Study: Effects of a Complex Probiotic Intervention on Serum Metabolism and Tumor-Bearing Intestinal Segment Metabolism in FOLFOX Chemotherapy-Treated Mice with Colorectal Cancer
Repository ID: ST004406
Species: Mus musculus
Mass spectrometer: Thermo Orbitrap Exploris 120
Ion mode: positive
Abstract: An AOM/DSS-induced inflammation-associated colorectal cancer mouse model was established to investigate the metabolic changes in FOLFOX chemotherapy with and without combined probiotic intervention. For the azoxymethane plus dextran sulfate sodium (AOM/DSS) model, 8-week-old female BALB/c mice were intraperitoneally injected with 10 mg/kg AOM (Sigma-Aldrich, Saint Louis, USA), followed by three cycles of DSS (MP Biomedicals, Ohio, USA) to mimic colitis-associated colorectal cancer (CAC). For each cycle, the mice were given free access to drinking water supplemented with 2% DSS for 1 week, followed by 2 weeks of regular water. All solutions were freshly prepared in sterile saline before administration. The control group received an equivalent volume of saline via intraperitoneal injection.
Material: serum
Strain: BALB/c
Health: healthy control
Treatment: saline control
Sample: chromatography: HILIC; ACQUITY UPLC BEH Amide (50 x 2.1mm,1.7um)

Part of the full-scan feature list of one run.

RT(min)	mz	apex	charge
2.54	122.081	4.1e5	-
2.54	256.097	3.9e5	1
2.54	89.071	3.5e5	-
2.54	102.091	2.9e5	-
2.54	430.265	2.0e5	-
2.54	237.098	1.8e5	-
2.54	193.097	1.8e5	-
2.54	254.150	1.8e5	-
2.54	104.071	1.7e5	-
2.54	360.184	1.7e5	-
2.54	351.214	1.6e5	-
2.54	282.145	1.5e5	-
2.54	136.062	1.4e5	-
2.54	268.129	1.4e5	-
2.54	303.112	9.3e4	-
2.54	139.061	9.1e4	-
2.54	166.107	7.8e4	-
2.54	141.139	6.9e4	-
2.54	146.980	6.9e4	-
2.54	211.108	6.7e4	-
2.54	106.086	6.6e4	-
2.54	207.076	6.4e4	-
2.56	217.097	1.6e6	1
2.56	74.071	1.3e6	-
2.56	581.308	1.2e6	-
2.56	599.317	6.7e5	-
2.56	98.071	4.3e5	-
2.56	165.066	3.9e5	-
2.56	246.134	2.3e5	-
2.56	84.081	2.1e5	-
2.56	266.150	9.9e4	-
2.56	124.051	8.6e4	-
2.56	182.081	7.4e4	-
2.57	192.102	1.3e6	-
2.57	89.035	1.2e6	-
2.57	127.098	1.0e6	1
2.57	203.081	6.8e5	-
2.57	107.049	4.4e5	-
2.57	218.092	4.3e5	-
2.57	786.383	2.4e5	-
2.57	112.062	2.2e5	-
2.57	231.091	1.8e5	-
2.57	200.128	1.8e5	-
2.57	205.061	1.6e5	-
2.57	176.071	1.6e5	-
2.57	234.087	1.2e5	-
2.57	402.098	9.4e4	-
2.57	189.160	8.3e4	-
2.57	115.087	8.0e4	-
2.58	175.119	2.2e6	1
2.58	619.285	1.3e6	1
2.58	103.054	1.0e6	1
2.58	191.081	7.4e5	-
2.58	614.330	7.4e5	-
2.58	149.060	5.8e5	-
2.58	635.258	5.6e5	-
2.58	322.055	5.5e5	-
2.58	131.049	5.0e5	-
2.58	337.273	3.8e5	-
2.58	484.363	3.5e5	-
2.58	245.059	3.1e5	-
2.58	641.268	2.7e5	-
2.58	126.990	2.3e5	-
2.58	156.077	2.3e5	-
2.58	167.083	2.2e5	-
2.58	244.079	2.1e5	-
2.58	375.098	2.0e5	-
2.58	111.016	1.9e5	-
2.58	260.053	1.9e5	-
2.58	306.081	1.9e5	-
2.58	359.124	1.8e5	-
2.58	307.044	1.8e5	-
2.58	286.036	1.7e5	-
2.58	358.207	1.6e5	-
2.58	118.065	1.6e5	-
2.58	337.142	1.5e5	-
2.58	233.063	1.2e5	-
2.58	190.086	1.1e5	-
2.58	518.318	8.8e4	-
2.58	446.135	7.8e4	-
2.58	77.039	7.5e4	-
2.59	345.087	2.2e6	1
2.59	369.112	8.6e5	1
2.59	555.292	7.4e5	-
2.59	264.054	5.0e5	-
2.59	210.050	4.5e5	-
2.59	573.303	3.7e5	-
2.59	171.113	2.3e5	-
2.59	282.027	1.7e5	-
2.59	256.118	1.7e5	-
2.59	254.136	1.4e5	-
2.59	313.273	7.1e4	-
2.60	261.217	6.8e5	-
2.60	148.114	3.6e5	-
2.60	402.233	1.5e5	-
2.61	270.202	2.8e6	1
2.61	245.180	1.0e6	1
2.61	249.061	4.5e5	-
2.61	335.127	3.8e5	-
2.61	408.123	2.7e5	-
2.61	144.081	1.6e5	-
2.61	265.035	1.2e5	-
2.61	284.070	1.1e5	-
2.61	686.202	7.5e4	-
2.61	758.221	6.7e4	-
2.62	243.053	1.3e6	-
2.62	170.060	9.9e5	1
2.62	146.060	9.9e5	-
2.62	198.974	7.1e5	-
2.62	207.206	5.9e5	-
2.62	227.079	3.9e5	-
2.62	374.138	3.2e5	1
2.62	248.042	2.3e5	-
2.62	345.188	2.2e5	-
2.62	409.186	2.1e5	-
2.62	651.224	1.9e5	-
2.62	447.133	1.9e5	-
2.62	303.065	1.5e5	-
2.62	159.092	1.5e5	-
2.62	206.094	1.1e5	-
2.62	189.068	1.1e5	-
2.62	133.108	1.1e5	-
2.62	377.157	1.0e5	-
2.62	143.073	9.9e4	-
2.62	361.165	9.8e4	-
2.62	174.160	9.4e4	-
2.62	287.087	8.5e4	-
2.62	556.441	7.3e4	-
2.63	155.010	5.6e5	-
2.63	132.106	4.2e5	-
2.63	342.170	3.2e5	-
2.63	214.948	2.1e5	-
2.63	611.184	8.2e4	-
2.65	242.099	2.6e5	-
2.65	167.048	2.2e5	-
2.65	458.347	1.1e5	-
2.65	1056.298	8.8e4	-
2.65	702.535	8.2e4	-
2.65	227.162	7.4e4	-
2.65	233.088	6.5e4	-
2.66	220.118	1.9e6	-
2.66	230.242	1.6e6	1
2.66	244.221	1.1e6	1
2.66	104.101	9.8e5	-
2.66	216.054	8.0e5	-
2.66	209.092	5.1e5	-
2.66	222.183	4.5e5	-
2.66	104.115	3.4e5	-
2.66	200.076	1.7e5	-
2.66	202.107	1.5e5	-
2.66	192.065	1.2e5	-
2.66	476.277	1.0e5	-
2.66	234.027	8.1e4	-
2.66	441.240	7.1e4	-
2.67	261.180	1.8e6	1
2.67	266.203	7.8e5	1
2.67	338.149	6.3e5	1
2.67	283.162	6.2e5	-
2.67	619.287	3.6e5	-
2.67	459.250	1.9e5	-
2.67	202.155	1.7e5	-
2.67	182.057	1.7e5	-
2.67	149.124	1.3e5	-
2.67	299.137	1.1e5	-
2.67	169.170	7.5e4	-
2.68	117.048	4.5e5	-
2.68	104.079	2.6e5	-
2.68	234.127	1.3e5	-
2.68	165.098	1.0e5	-
2.68	307.122	8.9e4	-
2.69	247.176	4.8e5	1
2.69	292.198	4.5e5	-
2.69	417.240	3.2e5	1
2.69	435.250	2.2e5	1
2.69	337.186	1.3e5	-
2.69	457.233	1.1e5	-
2.69	107.967	7.0e4	-
2.70	202.118	7.2e5	1
2.70	176.139	6.5e5	1
2.70	244.177	3.8e5	-
2.70	452.277	1.6e5	1
2.70	182.081	6.3e4	-
2.71	183.062	9.1e5	-
2.71	221.018	3.3e5	-
2.71	291.105	2.1e5	-
2.71	205.044	2.0e5	-
2.71	182.074	1.5e5	-
2.71	176.066	1.3e5	-
2.71	393.239	1.2e5	-
2.71	213.063	1.1e5	-
2.71	159.113	1.1e5	-
2.71	279.134	9.5e4	-
2.71	293.078	7.7e4	-
2.71	229.037	7.3e4	-
2.73	87.100	2.0e6	-
2.73	178.086	1.5e6	1
2.73	230.070	5.8e5	1
2.73	342.170	4.9e5	-
2.73	86.100	3.1e5	-
2.73	223.084	3.0e5	-
2.73	133.099	3.0e5	-
2.73	301.143	2.6e5	-
2.73	214.092	2.4e5	-
2.73	116.107	1.9e5	-
2.73	158.081	1.9e5	-
2.73	252.102	1.6e5	-
2.73	566.345	1.6e5	-
2.73	275.124	1.4e5	-
2.73	131.081	1.4e5	-
2.73	80.049	1.3e5	-
2.73	271.096	1.3e5	-
2.73	193.097	1.3e5	-
2.73	158.972	1.1e5	-
2.73	252.052	1.1e5	-
2.73	250.038	1.0e5	-
2.73	261.108	1.0e5	-
2.73	255.119	9.8e4	-
2.73	86.092	9.5e4	-
2.73	228.196	9.1e4	-
2.73	232.103	8.9e4	-
2.73	229.086	8.6e4	-
2.73	288.180	8.4e4	-
2.73	248.080	7.6e4	-
2.73	164.070	7.4e4	-
2.73	236.074	7.3e4	-
2.73	160.097	7.0e4	-
2.73	104.992	6.9e4	-
2.74	152.071	1.3e6	-
2.74	181.028	1.1e6	-
2.74	394.114	6.6e5	1
2.74	223.107	3.1e5	-
2.74	199.001	3.0e5	-
2.74	142.035	2.6e5	-
2.74	86.100	2.4e5	-
2.74	260.074	2.4e5	-
2.74	124.024	2.0e5	-
2.74	243.053	2.0e5	-
2.74	163.050	1.5e5	-
2.74	353.088	1.4e5	-
2.74	276.048	1.3e5	-
2.74	260.053	1.2e5	-
2.74	312.155	8.3e4	-
2.74	243.133	8.1e4	-
2.75	140.002	2.4e6	1
2.75	411.049	6.3e5	1
2.75	108.056	6.0e5	-
2.75	84.081	5.7e5	-
2.75	427.023	5.3e5	-
2.75	150.112	3.9e5	-
2.75	268.129	3.0e5	-
2.75	199.101	2.3e5	-
2.75	323.000	2.0e5	-
2.75	243.984	1.7e5	-
2.75	610.054	1.4e5	-
2.75	81.045	1.1e5	-
2.75	449.005	1.1e5	-
2.75	228.010	1.1e5	-
2.75	309.042	9.9e4	-
2.75	433.031	7.7e4	-
2.76	117.048	1.0e6	-
2.76	165.051	8.1e5	1
2.76	276.180	8.1e5	-
2.76	74.096	7.2e5	-
2.76	158.012	6.5e5	-
2.76	393.118	5.0e5	-
2.76	113.071	4.6e5	-
2.76	177.134	4.1e5	-
2.76	98.975	4.0e5	-
2.76	533.151	2.7e5	-
2.76	365.047	2.3e5	-
2.76	199.999	2.0e5	-
2.76	169.076	1.9e5	-
2.76	158.129	1.7e5	-
2.76	176.070	1.6e5	-
2.76	128.082	1.4e5	-
2.76	206.150	1.3e5	-
2.76	210.112	8.8e4	-
2.76	139.123	8.2e4	-
2.76	99.055	7.9e4	-
2.76	166.097	7.8e4	-
2.77	253.116	2.1e6	-
2.77	72.081	1.7e6	1
2.77	191.081	1.2e6	1
2.77	203.081	1.1e6	1
2.77	89.071	9.8e5	-
2.77	70.065	8.9e5	-
2.77	269.090	8.5e5	-
2.77	231.134	6.4e5	-
2.77	161.071	6.1e5	-
2.77	332.134	5.8e5	1
2.77	114.066	5.5e5	-
2.77	191.105	5.3e5	-
2.77	221.042	5.2e5	-
2.77	302.160	4.1e5	-
2.77	349.073	2.6e5	-
2.77	98.071	2.5e5	-
2.77	86.060	2.2e5	-
2.77	517.174	2.1e5	-
2.77	112.062	1.9e5	-
2.77	174.079	1.8e5	-
2.77	249.037	1.8e5	-
2.77	299.100	1.8e5	-
2.77	145.076	1.6e5	-
2.77	261.144	1.5e5	-
2.77	97.040	1.3e5	-
2.77	200.997	1.3e5	-
2.77	144.113	1.3e5	-
2.77	126.066	1.2e5	-
2.77	183.088	1.0e5	-
2.77	170.129	9.7e4	-
2.77	182.032	9.2e4	-
2.77	261.040	9.0e4	-
2.77	162.055	8.8e4	-
2.77	350.112	8.6e4	-
2.77	192.113	8.4e4	-
2.77	155.118	7.3e4	-
2.77	141.077	6.5e4	-
2.77	125.107	6.4e4	-
2.78	230.138	2.4e6	1
2.78	196.023	2.2e6	1
2.78	233.063	1.3e6	1
2.78	246.095	9.5e5	-
2.78	83.060	4.9e5	-
2.78	122.081	4.7e5	-
2.78	386.124	1.8e5	-
2.78	237.098	1.5e5	-
2.78	266.172	1.3e5	-
2.78	177.070	1.1e5	-
2.78	337.109	1.1e5	-
2.78	185.071	1.1e5	-
2.78	130.159	1.0e5	-
2.78	172.063	1.0e5	-
2.78	183.076	9.1e4	-
2.78	252.157	8.5e4	-
2.78	379.064	8.5e4	-
2.78	262.119	8.0e4	-
2.79	158.067	2.8e6	1
2.79	180.049	2.7e6	1
2.79	239.100	1.4e6	-
2.79	224.113	1.1e6	-
2.79	430.316	7.9e5	-
2.79	267.095	5.6e5	-
2.79	255.074	4.6e5	-
2.79	85.029	4.6e5	-
2.79	219.136	3.2e5	-
2.79	244.079	2.8e5	-
2.79	477.213	2.8e5	-
2.79	283.069	2.7e5	-
2.79	265.591	2.4e5	-
2.79	307.026	2.4e5	-
2.79	262.069	2.2e5	-
2.79	363.090	2.0e5	-
2.79	98.035	1.8e5	-
2.79	197.103	1.8e5	-
2.79	286.090	1.8e5	-
2.79	548.162	1.5e5	-
2.79	559.117	1.4e5	-
2.79	174.055	1.3e5	-
2.79	245.112	1.2e5	-
2.79	265.077	8.2e4	-
2.79	175.560	7.7e4	-
2.79	346.071	7.5e4	-
2.80	290.076	2.8e6	2
2.80	582.120	2.1e6	1
2.80	279.039	1.3e6	1
2.80	200.044	1.2e6	2
2.80	383.116	1.1e6	1
2.80	282.013	7.7e5	-
2.80	116.047	7.3e5	-
2.80	566.142	7.3e5	-
2.80	263.061	6.9e5	-
2.80	462.076	6.8e5	-
2.80	323.040	6.5e5	-
2.80	435.058	5.2e5	-
2.80	220.557	5.0e5	-
2.80	402.057	4.6e5	-
2.80	156.042	3.9e5	-
2.80	264.145	3.2e5	-
2.80	115.061	2.5e5	-
2.80	459.102	2.4e5	-
2.80	219.018	2.2e5	-
2.80	399.080	2.0e5	-
2.80	158.996	1.9e5	-
2.80	184.003	1.8e5	-
2.80	266.035	1.6e5	-
2.80	348.078	1.5e5	-
2.80	151.039	1.4e5	-
2.80	254.150	1.4e5	-
2.80	184.046	1.3e5	-
2.80	587.131	1.2e5	-
2.80	339.060	1.0e5	-
2.80	438.034	1.0e5	-
2.80	296.021	9.0e4	-
2.80	144.138	8.8e4	-
2.80	100.112	8.5e4	-
2.80	142.976	6.6e4	-
2.82	140.068	8.4e5	-
2.82	245.149	3.5e5	-
2.82	364.054	1.5e5	-
2.82	492.203	1.3e5	-
